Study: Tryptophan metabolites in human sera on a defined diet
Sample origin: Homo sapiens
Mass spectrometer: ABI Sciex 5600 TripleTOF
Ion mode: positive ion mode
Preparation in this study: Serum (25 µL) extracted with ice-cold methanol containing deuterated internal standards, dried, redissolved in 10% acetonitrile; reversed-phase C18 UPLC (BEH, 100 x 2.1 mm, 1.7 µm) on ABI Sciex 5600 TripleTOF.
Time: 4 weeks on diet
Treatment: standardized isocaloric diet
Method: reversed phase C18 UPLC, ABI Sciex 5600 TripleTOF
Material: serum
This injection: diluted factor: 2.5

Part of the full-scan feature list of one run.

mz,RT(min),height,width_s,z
213.945,7.09,5.2e1,18,-
253.131,7.13,1.2e2,21,-
138.000,7.13,1.1e2,32,-
153.037,7.13,7.5e1,18,-
184.903,7.13,5.6e1,41,-
75.950,7.13,5.5e1,18,-
81.059,7.13,4.8e1,16,-
132.090,7.17,4.0e2,9,-
159.130,7.17,1.6e2,14,-
121.075,7.17,1.2e2,30,-
209.140,7.17,1.0e2,9,-
191.954,7.17,9.6e1,14,-
127.088,7.17,9.4e1,18,-
101.948,7.17,8.4e1,25,-
86.066,7.17,6.6e1,99,-
111.053,7.17,6.5e1,57,-
133.940,7.17,6.4e1,21,-
128.962,7.21,5.2e2,28,-
369.288,7.21,2.9e2,21,-
94.973,7.21,1.8e2,37,-
210.066,7.21,1.2e2,14,-
91.512,7.21,7.6e1,23,-
79.004,7.21,6.0e1,23,-
118.132,7.21,5.9e1,30,-
56.015,7.21,4.0e1,34,-
302.136,7.25,7.9e2,11,-
205.106,7.25,7.3e2,14,-
98.969,7.25,5.2e2,30,-
126.976,7.25,5.0e2,21,-
97.973,7.25,4.9e2,37,-
115.973,7.25,4.9e2,41,-
141.972,7.25,4.8e2,25,-
335.164,7.25,4.6e2,39,-
159.979,7.25,3.8e2,14,-
208.965,7.25,3.2e2,25,-
236.964,7.25,3.1e2,28,-
341.132,7.25,3.1e2,28,-
251.209,7.25,2.9e2,21,-
187.078,7.25,2.7e2,11,-
167.932,7.25,2.5e2,14,-
223.119,7.25,2.3e2,23,-
100.964,7.25,2.3e2,25,-
137.109,7.25,2.3e2,14,-
235.016,7.25,2.2e2,18,-
194.100,7.25,2.2e2,9,-
156.980,7.25,2.1e2,30,-
189.107,7.25,1.9e2,16,-
142.979,7.25,1.8e2,57,-
155.096,7.25,1.8e2,11,-
132.114,7.25,1.7e2,18,-
207.119,7.25,1.5e2,18,-
234.006,7.25,1.5e2,37,-
281.166,7.25,1.5e2,16,-
234.117,7.25,1.4e2,30,-
223.086,7.25,1.4e2,23,-
158.017,7.25,1.3e2,34,-
100.083,7.25,1.3e2,85,-
212.149,7.25,1.3e2,18,-
279.190,7.25,1.2e2,16,-
103.964,7.25,1.2e2,21,-
143.047,7.25,1.2e2,41,-
84.050,7.25,1.2e2,25,-
146.947,7.25,1.0e2,18,-
283.204,7.25,1.0e2,11,-
140.000,7.25,9.5e1,55,-
256.291,7.25,8.5e1,23,-
251.115,7.25,8.4e1,16,-
154.981,7.25,6.6e1,44,-
131.130,7.25,6.1e1,23,-
102.099,7.28,7.1e1,48,-
72.085,7.28,4.7e1,18,-
261.156,7.36,1.5e2,46,-
153.069,7.36,1.4e2,9,-
246.197,7.40,1.7e2,12,-
107.058,7.40,4.4e1,18,-
107.094,7.44,7.6e2,9,-
157.100,7.44,7.4e2,14,-
153.105,7.44,7.0e2,14,-
123.091,7.44,4.8e2,16,-
151.090,7.44,4.1e2,14,-
111.090,7.44,3.5e2,12,-
81.075,7.44,2.4e2,28,-
139.088,7.44,1.8e2,25,-
97.072,7.44,1.1e2,23,-
229.168,7.44,9.4e1,21,-
395.377,7.44,6.7e1,34,-
75.049,7.44,5.6e1,28,-
130.062,7.48,3.2e2,39,-
183.121,7.48,1.5e2,25,-
111.053,7.51,6.7e2,14,-
83.055,7.51,3.5e2,7,-
123.127,7.51,2.9e2,9,-
179.124,7.51,2.0e2,16,-
113.044,7.51,8.0e1,147,-
85.071,7.51,7.4e1,18,-
391.329,7.55,4.6e2,41,-
268.181,7.55,4.3e2,11,-
353.356,7.55,3.6e2,11,-
293.172,7.55,3.5e2,18,-
338.280,7.55,2.7e2,11,-
430.351,7.55,2.6e2,14,-
151.125,7.55,2.6e2,11,-
270.308,7.55,2.4e2,23,-
221.177,7.55,2.2e2,14,-
131.979,7.55,1.7e2,11,-
225.137,7.55,1.7e2,32,-
220.205,7.55,1.7e2,7,-
235.119,7.55,1.7e2,18,-
219.126,7.55,1.6e2,7,-
133.113,7.55,1.5e2,16,-
128.081,7.55,1.5e2,37,-
170.138,7.55,1.4e2,18,-
225.281,7.55,1.4e2,37,-
249.213,7.55,1.4e2,18,-
186.240,7.55,1.3e2,28,-
465.498,7.55,1.3e2,32,-
200.094,7.55,1.2e2,37,-
144.115,7.55,1.1e2,7,-
130.098,7.55,1.0e2,21,-
161.110,7.55,9.1e1,28,-
301.150,7.59,5.9e2,14,-
158.132,7.59,3.8e2,9,-
413.320,7.59,3.6e2,18,-
351.194,7.59,3.2e2,30,-
200.185,7.59,8.1e1,41,-
211.155,7.67,5.3e2,9,-
109.110,7.67,4.1e2,16,-
95.093,7.67,3.8e2,9,-
141.104,7.67,3.2e2,14,-
278.251,7.67,7.9e1,23,-
165.143,7.67,7.7e1,21,-
361.260,7.71,6.4e2,14,-
239.114,7.71,3.6e2,9,-
392.332,7.71,2.8e2,25,-
172.008,7.71,2.2e2,14,-
199.191,7.71,2.2e2,9,-
196.122,7.71,2.2e2,28,-
137.108,7.71,2.1e2,14,-
223.156,7.71,2.0e2,21,-
177.109,7.71,2.0e2,11,-
331.209,7.71,1.7e2,11,-
109.074,7.71,1.6e2,37,-
158.097,7.71,1.5e2,9,-
193.105,7.71,1.5e2,30,-
201.099,7.71,1.4e2,18,-
113.117,7.71,1.4e2,23,-
110.969,7.71,1.2e2,67,-
167.936,7.71,8.8e1,30,-
135.057,7.71,6.3e1,14,-
205.081,7.74,3.0e2,12,-
255.151,7.74,2.4e2,16,-
183.097,7.74,2.3e2,18,-
155.061,7.74,1.4e2,9,-
163.127,7.74,8.4e1,14,-
68.998,7.74,4.3e1,18,-
339.276,7.78,3.0e2,14,-
209.102,7.78,2.6e2,21,-
207.122,7.78,2.6e2,14,-
128.981,7.78,2.2e2,16,-
145.967,7.78,2.0e2,21,-
457.354,7.78,1.8e2,18,-
181.103,7.78,1.7e2,18,-
175.993,7.78,1.6e2,18,-
132.076,7.78,1.1e2,34,-
126.066,7.78,1.1e2,48,-
101.948,7.78,6.7e1,18,-
194.135,7.82,5.0e2,16,1
170.134,7.82,2.9e2,9,-
362.264,7.82,1.6e2,18,-
181.140,7.82,1.1e2,18,-
70.996,7.82,9.9e1,67,-
253.170,7.82,9.2e1,18,-
135.957,7.82,6.6e1,32,-
223.087,7.82,5.4e1,25,-
81.943,7.82,3.9e1,18,-
295.187,7.86,3.5e2,16,-
479.340,7.86,3.4e2,14,-
239.151,7.86,2.9e2,11,-
311.182,7.86,2.8e2,11,-
171.165,7.86,2.6e2,23,-
279.150,7.86,2.6e2,14,-
235.194,7.86,2.1e2,55,-
281.168,7.86,1.8e2,11,-
263.156,7.86,1.7e2,12,-
336.167,7.86,1.7e2,39,-
132.016,7.86,1.4e2,11,-
384.342,7.86,1.3e2,28,-
163.090,7.86,1.1e2,62,-
125.996,7.86,1.1e2,55,-
142.135,7.86,9.9e1,7,-
251.192,7.86,7.5e1,11,-
166.103,7.90,3.8e2,11,-
313.180,7.90,3.5e2,25,-
369.394,7.90,3.4e2,23,1
120.091,7.90,1.7e2,14,-
383.337,7.90,1.5e2,90,-
257.165,7.90,1.3e2,44,-
393.342,7.90,9.4e1,64,-
381.320,7.90,9.1e1,14,-
253.205,7.90,8.3e1,39,-
